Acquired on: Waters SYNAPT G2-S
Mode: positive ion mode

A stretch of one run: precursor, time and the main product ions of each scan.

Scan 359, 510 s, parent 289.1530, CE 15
strong (>30%): 196.1102 196.0567 175.0754 173.0140 164.1099 159.0199 130.9835 128.0634 122.0659 119.0736

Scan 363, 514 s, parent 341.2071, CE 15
strong (>30%): 326.7788 312.1749 281.1602 239.0815 230.0475 217.0510 196.8732 172.0432 149.0833 110.0729

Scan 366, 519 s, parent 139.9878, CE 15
strong (>30%): 137.0681 100.9561 98.9849 98.9608 68.0491

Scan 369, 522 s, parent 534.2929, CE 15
strong (>30%): 490.3923 367.2474 354.1748 345.3771 314.1946 310.7930 268.3333 215.0819 140.0671 83.0124

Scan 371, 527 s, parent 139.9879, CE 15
strong (>30%): 98.9631 81.0643

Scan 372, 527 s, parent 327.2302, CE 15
strong (>30%): 314.1443 217.8825 206.1072 201.1207 178.1557 157.1047 155.0849 147.1187 128.0595 117.0701

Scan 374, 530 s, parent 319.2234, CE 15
strong (>30%): 319.2277 307.8657 304.1324 235.8527 189.0801 186.1027 142.8745 122.0861 120.0836 81.0704

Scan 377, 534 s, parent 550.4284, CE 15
strong (>30%): 550.4300 418.3357 400.3287 215.0909 184.0766 177.0731 159.0287 108.9769
medium (5-30%): 486.3800 133.1041

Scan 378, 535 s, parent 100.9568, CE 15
strong (>30%): 54.7632

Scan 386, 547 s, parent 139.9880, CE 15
strong (>30%): 115.0465 109.3068 100.9584 98.9631

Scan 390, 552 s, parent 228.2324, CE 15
strong (>30%): 193.0842 187.1227 174.1300 172.1117 170.1397 154.0641 133.0755 130.0685 117.0694 103.0560

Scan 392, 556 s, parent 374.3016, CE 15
strong (>30%): 374.2968 249.0685 153.0195 150.9904 135.0607 108.0257 84.0444
medium (5-30%): 257.0255 219.0908 171.1098
